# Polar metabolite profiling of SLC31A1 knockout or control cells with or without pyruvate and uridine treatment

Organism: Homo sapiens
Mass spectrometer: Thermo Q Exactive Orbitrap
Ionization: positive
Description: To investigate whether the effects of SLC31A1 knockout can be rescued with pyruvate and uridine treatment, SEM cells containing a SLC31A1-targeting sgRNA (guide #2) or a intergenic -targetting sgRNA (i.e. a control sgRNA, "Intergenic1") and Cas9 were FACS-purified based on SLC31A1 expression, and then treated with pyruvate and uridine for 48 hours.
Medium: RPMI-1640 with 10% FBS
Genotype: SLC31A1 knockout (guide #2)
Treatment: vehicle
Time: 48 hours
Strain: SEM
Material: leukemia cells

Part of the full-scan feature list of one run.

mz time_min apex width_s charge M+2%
327.070 10.69 5.2e4 55 - -
388.086 10.69 5.1e4 87 - -
398.071 10.69 5.1e4 21 - -
355.065 10.69 5.0e4 111 - -
127.050 10.69 4.8e4 34 - -
234.097 10.69 4.4e4 9 - -
168.066 10.69 4.3e4 18 - -
330.102 10.71 3.9e5 14 - -
141.018 10.71 3.1e5 15 - -
128.034 10.71 2.8e5 17 - -
295.065 10.71 2.6e5 12 - -
363.091 10.71 2.2e5 61 - -
331.076 10.71 1.3e5 27 - -
436.107 10.71 8.3e4 79 - -
387.033 10.71 7.7e4 21 - -
300.092 10.71 7.4e4 30 - -
464.101 10.71 6.7e4 15 - -
215.066 10.71 5.9e4 38 - -
465.145 10.71 5.0e4 29 - -
333.083 10.71 4.8e4 24 - -
506.113 10.71 4.3e4 23 - -
351.031 10.71 4.3e4 8 - -
589.043 10.74 1.5e5 15 - -
317.060 10.74 1.1e5 18 - -
231.050 10.74 9.9e4 24 - -
405.112 10.74 8.3e4 56 - -
190.050 10.74 7.2e4 479 - -
358.133 10.74 6.8e4 9 - -
387.063 10.76 2.6e5 27 - -
391.043 10.76 1.2e5 15 - -
155.034 10.76 1.0e5 23 - -
180.050 10.76 7.5e4 11 - -
597.999 10.76 6.8e4 26 - -
567.059 10.76 6.5e4 9 - -
365.057 10.76 4.8e4 12 - -
769.079 10.79 4.0e4 8 - -
508.002 10.82 2.9e5 17 - -
381.081 10.82 2.2e5 23 - -
463.107 10.82 1.3e5 40 - -
746.095 10.82 6.5e4 11 - -
160.076 10.82 4.8e4 55 - -
236.124 10.82 4.3e4 11 - -
737.990 10.82 4.0e4 8 - -
265.112 10.82 4.0e4 8 - -
335.072 10.84 2.2e5 14 - -
97.028 10.84 1.8e5 17 - -
480.097 10.84 1.2e5 17 - -
141.139 10.84 1.0e5 487 - -
529.971 10.84 9.3e4 17 - -
570.996 10.84 8.0e4 17 - -
809.006 10.84 7.7e4 14 - -
523.129 10.84 7.6e4 61 - -
266.134 10.84 6.6e4 83 - -
634.997 10.84 6.2e4 14 - -
442.964 10.84 4.6e4 11 - -
830.989 10.84 4.0e4 6 - -
286.076 10.84 3.7e4 9 - -
135.055 10.84 3.4e4 15 - -
227.066 10.84 3.4e4 8 - -
468.004 10.87 1.4e5 17 - -
213.098 10.87 1.1e5 130 - -
97.027 10.87 8.7e4 21 - -
363.066 10.87 7.6e4 20 - -
176.038 10.87 7.1e4 9 - -
362.082 10.87 5.0e4 26 - -
448.972 10.87 4.8e4 11 - -
404.059 10.87 3.8e4 14 - -
132.102 10.87 3.4e4 180 - -
466.130 10.87 3.4e4 18 - -
98.096 10.87 3.3e4 17 - -
297.060 10.87 3.1e4 15 - -
463.071 10.89 2.6e5 17 1 -
280.066 10.89 1.5e5 15 - -
164.055 10.89 1.3e5 14 - -
88.039 10.89 9.3e4 11 - -
407.128 10.89 9.0e4 18 - -
485.053 10.89 8.5e4 17 - -
292.066 10.89 7.8e4 46 - -
538.084 10.89 4.3e4 8 - -
291.032 10.89 4.0e4 9 - -
152.057 10.92 3.6e5 15 - -
159.040 10.92 2.6e5 11 - -
359.069 10.92 1.6e5 14 - -
333.043 10.92 1.3e5 40 - -
334.087 10.92 4.6e4 14 - -
338.003 10.92 4.0e4 8 - -
370.096 10.94 1.1e5 34 - -
277.066 10.94 4.8e4 18 - -
260.197 10.94 4.2e4 9 - -
303.047 10.97 2.5e5 15 - -
247.056 10.97 1.5e5 11 - -
386.046 10.97 1.3e5 15 - -
420.084 10.97 6.5e4 55 - -
343.039 10.97 4.3e4 9 - -
321.057 10.97 4.2e4 8 - -
319.112 10.99 6.9e4 17 - -
538.141 10.99 4.4e4 46 - -
183.076 10.99 3.3e4 15 - -
229.082 10.99 3.0e4 11 - -
475.068 11.02 1.9e5 18 - -
524.124 11.02 1.8e5 21 - -
375.113 11.02 1.2e5 15 - -
374.091 11.02 4.6e4 57 - -
491.044 11.02 3.6e4 9 - -
403.144 11.02 3.4e4 9 - -
154.098 11.02 3.0e4 18 - -
435.075 11.04 1.3e5 28 - -
452.102 11.04 1.0e5 96 - -
489.085 11.04 4.0e4 28 - -
158.045 11.04 3.5e4 18 - -
227.183 11.04 3.0e4 11 - -
243.050 11.07 2.5e5 14 - -
381.041 11.07 1.9e5 15 - -
229.045 11.07 1.0e5 32 - -
343.052 11.07 7.3e4 14 - -
498.145 11.07 6.9e4 35 - -
330.081 11.07 6.8e4 15 - -
503.102 11.07 5.5e4 60 - -
425.083 11.07 5.1e4 18 - -
744.079 11.07 4.6e4 9 - -
463.088 11.07 4.2e4 9 - -
153.018 11.07 3.9e4 8 - -
168.085 11.07 3.9e4 149 - -
495.110 11.07 3.5e4 14 - -
172.061 11.07 3.3e4 14 - -
327.079 11.10 3.6e5 12 - -
388.144 11.10 2.2e5 14 - -
350.155 11.10 1.8e5 12 - -
375.052 11.10 7.6e4 23 - -
521.113 11.10 5.9e4 75 - -
462.145 11.10 5.7e4 14 - -
299.037 11.10 5.3e4 24 - -
175.181 11.10 3.7e4 17 - -
372.091 11.10 3.3e4 9 - -
253.034 11.10 3.2e4 9 - -
470.079 11.12 3.7e5 14 1 -
472.128 11.12 2.5e5 123 1 -
381.102 11.12 8.3e4 73 - -
206.114 11.12 8.2e4 37 - -
355.097 11.12 7.3e4 32 - -
265.055 11.12 6.4e4 9 - -
195.029 11.12 4.6e4 18 - -
287.087 11.12 4.5e4 11 - -
128.071 11.12 3.5e4 20 - -
404.080 11.12 3.4e4 17 - -
412.107 11.15 7.6e4 54 - -
112.050 11.15 7.3e4 6 - -
288.071 11.17 8.4e4 26 - -
417.064 11.17 5.3e4 147 - -
354.083 11.20 2.5e5 18 - -
426.006 11.20 2.0e5 15 - -
181.008 11.20 1.3e5 46 - -
330.029 11.20 7.7e4 28 - -
418.096 11.20 7.0e4 32 - -
447.074 11.20 6.7e4 66 - -
394.095 11.20 5.2e4 55 - -
427.098 11.20 5.1e4 21 - -
467.020 11.20 4.8e4 12 - -
465.084 11.20 3.9e4 89 - -
358.097 11.22 1.8e5 40 - -
310.076 11.22 1.1e5 55 - -
359.038 11.22 6.5e4 17 - -
542.116 11.22 4.8e4 18 - -
618.444 11.22 4.8e4 28 - -
171.186 11.22 3.9e4 299 - -
333.086 11.22 3.3e4 11 - -
346.087 11.25 2.4e5 17 1 -
706.507 11.25 7.1e4 35 - -
460.129 11.25 7.0e4 40 - -
379.086 11.25 7.0e4 150 - -
353.086 11.25 5.5e4 20 - -
560.123 11.25 4.7e4 17 - -
276.118 11.25 3.7e4 9 - -
478.087 11.25 3.7e4 87 - -
342.081 11.25 3.1e4 17 - -
202.119 11.27 8.0e4 34 - -
434.091 11.27 5.8e4 104 - -
430.119 11.27 4.5e4 31 - -
290.146 11.27 4.4e4 9 - -
248.124 11.27 3.6e4 9 - -
505.119 11.27 3.2e4 23 - -
136.039 11.27 2.9e4 29 - -
746.095 11.30 9.7e4 15 - -
291.032 11.30 6.6e4 15 - -
303.032 11.30 5.1e4 11 - -
498.109 11.30 3.7e4 9 - -
496.110 11.30 3.4e4 15 - -
386.128 11.30 3.3e4 23 - -
236.124 11.33 1.2e5 25 - -
706.221 11.33 1.1e5 37 - -
618.194 11.33 1.1e5 34 - -
618.320 11.33 7.6e4 26 - -
529.081 11.33 6.2e4 72 - -
988.309 11.33 5.9e4 26 - -
602.155 11.33 5.3e4 78 - -
329.048 11.33 4.4e4 38 - -
384.112 11.33 4.2e4 29 - -
485.090 11.33 4.1e4 55 - -
216.050 11.33 3.5e4 21 - -
360.053 11.33 3.5e4 31 - -
